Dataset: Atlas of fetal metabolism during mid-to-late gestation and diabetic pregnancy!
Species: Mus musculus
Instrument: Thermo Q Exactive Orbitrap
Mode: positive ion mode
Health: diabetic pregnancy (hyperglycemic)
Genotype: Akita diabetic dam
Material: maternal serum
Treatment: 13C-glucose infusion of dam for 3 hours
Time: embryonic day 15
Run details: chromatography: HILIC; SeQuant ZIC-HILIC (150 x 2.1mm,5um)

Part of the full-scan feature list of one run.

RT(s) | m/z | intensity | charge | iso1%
216 | 173.092 | 3.3e5 | 1 | 8
216 | 192.129 | 8.8e4 | - | -
216 | 192.150 | 8.4e4 | - | -
216 | 192.152 | 8.0e4 | - | -
216 | 192.090 | 7.6e4 | - | -
216 | 342.201 | 3.1e4 | - | -
216 | 240.070 | 2.6e4 | - | -
216 | 175.152 | 2.3e4 | - | -
216 | 229.117 | 2.0e4 | - | -
219 | 275.141 | 4.0e5 | - | -
219 | 250.127 | 3.9e5 | 1 | 18
219 | 213.051 | 1.5e5 | - | -
219 | 242.113 | 1.2e5 | - | -
219 | 271.091 | 9.6e4 | - | -
219 | 256.165 | 9.1e4 | - | -
219 | 210.133 | 8.8e4 | - | -
219 | 256.147 | 8.2e4 | - | -
219 | 212.060 | 6.8e4 | - | -
219 | 126.066 | 6.1e4 | - | -
219 | 90.055 | 5.5e4 | - | -
219 | 167.044 | 5.0e4 | - | -
219 | 384.178 | 2.3e4 | - | -
219 | 201.149 | 2.2e4 | - | -
219 | 182.102 | 2.1e4 | - | -
219 | 198.112 | 2.0e4 | - | -
219 | 161.100 | 1.6e4 | - | -
222 | 171.076 | 1.8e5 | 1 | 8
222 | 114.055 | 1.7e5 | - | -
222 | 124.039 | 9.6e4 | - | -
222 | 114.078 | 8.4e4 | - | -
222 | 136.061 | 4.8e4 | - | -
222 | 139.042 | 4.6e4 | - | -
222 | 371.157 | 3.4e4 | - | -
222 | 253.137 | 3.1e4 | - | -
222 | 179.091 | 3.0e4 | - | -
222 | 330.144 | 2.8e4 | - | -
222 | 182.047 | 2.6e4 | - | -
222 | 203.102 | 2.2e4 | - | -
222 | 363.157 | 2.2e4 | - | -
226 | 146.081 | 1.3e5 | - | -
226 | 114.061 | 7.8e4 | - | -
226 | 186.075 | 6.7e4 | - | -
226 | 158.109 | 3.3e4 | - | -
226 | 293.257 | 3.1e4 | - | -
226 | 156.065 | 2.6e4 | - | -
229 | 176.070 | 2.3e5 | 1 | 14
229 | 168.032 | 1.5e5 | - | -
229 | 114.099 | 1.0e5 | - | -
229 | 395.336 | 9.3e4 | - | -
229 | 158.095 | 5.7e4 | - | -
229 | 190.014 | 4.7e4 | - | -
229 | 126.022 | 3.1e4 | - | -
229 | 214.154 | 1.8e4 | - | -
232 | 114.062 | 1.3e5 | - | -
232 | 146.117 | 1.1e5 | - | -
232 | 136.048 | 1.1e5 | - | -
232 | 114.063 | 1.0e5 | - | -
232 | 114.050 | 6.9e4 | - | -
232 | 115.086 | 6.6e4 | - | -
232 | 261.126 | 5.8e4 | - | -
232 | 228.122 | 4.7e4 | - | -
232 | 158.112 | 4.2e4 | - | -
232 | 215.138 | 3.8e4 | - | -
232 | 211.995 | 3.4e4 | - | -
232 | 221.148 | 2.7e4 | - | -
232 | 600.353 | 2.4e4 | - | -
232 | 393.320 | 2.1e4 | - | -
236 | 227.124 | 3.8e5 | 1 | 9
236 | 325.152 | 2.6e5 | 1 | 10
236 | 115.063 | 2.1e5 | - | -
236 | 166.061 | 1.8e5 | - | -
236 | 103.054 | 9.2e4 | - | -
236 | 149.080 | 6.8e4 | - | -
236 | 158.064 | 6.5e4 | - | -
236 | 334.157 | 4.7e4 | - | -
236 | 215.102 | 4.6e4 | - | -
236 | 279.130 | 4.4e4 | - | -
236 | 352.196 | 3.2e4 | - | -
236 | 212.136 | 2.4e4 | - | -
236 | 174.058 | 2.0e4 | - | -
236 | 122.027 | 1.9e4 | - | -
239 | 229.154 | 3.1e5 | 1 | 11
239 | 247.165 | 2.9e5 | - | -
239 | 166.028 | 2.6e5 | 1 | 11
239 | 114.080 | 2.2e5 | - | -
239 | 328.137 | 2.1e5 | 1 | 26
239 | 199.156 | 7.7e4 | 2 | 30
239 | 185.056 | 7.4e4 | - | -
239 | 346.130 | 7.1e4 | - | -
239 | 212.011 | 7.0e4 | - | -
239 | 339.139 | 6.3e4 | - | -
239 | 138.054 | 5.3e4 | - | -
239 | 214.050 | 5.1e4 | - | -
239 | 192.105 | 5.0e4 | - | -
239 | 120.045 | 3.7e4 | - | -
239 | 401.100 | 2.9e4 | - | -
239 | 544.172 | 2.7e4 | - | -
239 | 113.060 | 2.3e4 | - | -
239 | 175.107 | 2.3e4 | - | -
239 | 252.143 | 2.2e4 | - | -
239 | 191.077 | 1.7e4 | - | -
242 | 166.110 | 4.6e5 | 1 | 10
242 | 166.142 | 4.5e5 | 1 | 11
242 | 114.055 | 3.9e5 | 1 | 8
242 | 148.133 | 3.7e5 | - | -
242 | 226.081 | 3.4e5 | 1 | 13
242 | 181.052 | 2.6e5 | 1 | 9
242 | 166.080 | 2.4e5 | - | -
242 | 114.098 | 1.7e5 | - | -
242 | 166.058 | 1.4e5 | - | -
242 | 200.236 | 1.3e5 | 1 | 13
242 | 203.138 | 9.8e4 | - | -
242 | 212.084 | 8.4e4 | - | -
242 | 237.086 | 7.1e4 | - | -
242 | 120.095 | 6.4e4 | - | -
242 | 170.092 | 6.1e4 | - | -
242 | 158.169 | 5.6e4 | - | -
242 | 355.092 | 5.4e4 | - | -
242 | 333.110 | 5.3e4 | - | -
242 | 174.075 | 5.2e4 | - | -
242 | 251.101 | 5.1e4 | - | -
242 | 316.135 | 4.9e4 | - | -
242 | 383.216 | 4.7e4 | - | -
242 | 297.163 | 4.0e4 | - | -
242 | 107.049 | 3.9e4 | - | -
242 | 158.123 | 3.2e4 | - | -
242 | 413.122 | 3.1e4 | - | -
242 | 195.087 | 2.9e4 | - | -
242 | 171.137 | 2.8e4 | - | -
242 | 802.380 | 2.7e4 | - | -
242 | 372.241 | 2.4e4 | - | -
242 | 163.042 | 2.2e4 | - | -
242 | 207.039 | 2.0e4 | - | -
242 | 314.158 | 2.0e4 | - | -
242 | 331.148 | 1.8e4 | - | -
245 | 188.067 | 2.5e5 | - | -
245 | 298.113 | 2.4e5 | 1 | 11
245 | 167.083 | 2.0e5 | - | -
245 | 103.054 | 1.7e5 | - | -
245 | 404.216 | 1.7e5 | 1 | 24
245 | 149.059 | 1.5e5 | - | -
245 | 214.137 | 1.5e5 | - | -
245 | 241.154 | 1.4e5 | - | -
245 | 447.356 | 1.2e5 | 1 | 25
245 | 210.049 | 1.2e5 | - | -
245 | 300.173 | 1.2e5 | - | -
245 | 131.049 | 1.0e5 | - | -
245 | 212.130 | 9.7e4 | - | -
245 | 118.065 | 9.5e4 | - | -
245 | 212.062 | 9.5e4 | - | -
245 | 114.035 | 9.4e4 | - | -
245 | 419.204 | 7.2e4 | - | -
245 | 652.373 | 7.1e4 | 1 | 39
245 | 158.096 | 6.9e4 | - | -
245 | 190.086 | 6.7e4 | - | -
245 | 265.138 | 6.2e4 | - | -
245 | 211.127 | 6.2e4 | - | -
245 | 336.190 | 5.9e4 | - | -
245 | 244.062 | 5.2e4 | - | -
245 | 350.134 | 5.0e4 | - | -
245 | 200.091 | 4.6e4 | - | -
245 | 472.179 | 4.4e4 | - | -
245 | 227.138 | 4.4e4 | - | -
245 | 77.038 | 4.2e4 | - | -
245 | 150.076 | 3.6e4 | - | -
245 | 207.112 | 3.6e4 | - | -
245 | 378.129 | 3.3e4 | - | -
245 | 158.065 | 3.3e4 | - | -
245 | 152.037 | 2.9e4 | - | -
245 | 445.340 | 2.7e4 | - | -
245 | 421.136 | 2.6e4 | - | -
245 | 269.148 | 2.5e4 | - | -
245 | 526.216 | 2.1e4 | - | -
245 | 376.041 | 2.0e4 | - | -
245 | 198.112 | 1.7e4 | - | -
245 | 316.160 | 1.5e4 | - | -
248 | 338.085 | 2.1e5 | 1 | 32
248 | 166.106 | 2.0e5 | - | -
248 | 143.117 | 1.5e5 | - | -
248 | 301.138 | 8.5e4 | - | -
248 | 212.105 | 7.8e4 | - | -
248 | 406.132 | 6.9e4 | - | -
248 | 120.115 | 5.3e4 | - | -
248 | 166.099 | 4.8e4 | - | -
248 | 350.119 | 4.4e4 | - | -
248 | 341.095 | 4.0e4 | - | -
248 | 91.054 | 3.3e4 | - | -
248 | 324.127 | 3.0e4 | - | -
248 | 478.144 | 3.0e4 | - | -
248 | 186.221 | 2.9e4 | - | -
248 | 183.068 | 2.8e4 | - | -
248 | 212.108 | 2.7e4 | - | -
248 | 356.153 | 2.5e4 | - | -
248 | 247.091 | 2.3e4 | - | -
248 | 327.154 | 2.3e4 | - | -
248 | 241.106 | 1.9e4 | - | -
251 | 162.075 | 3.4e5 | 1 | 7
251 | 166.143 | 2.4e5 | - | -
251 | 446.217 | 2.2e5 | 1 | 22
251 | 302.158 | 1.9e5 | - | -
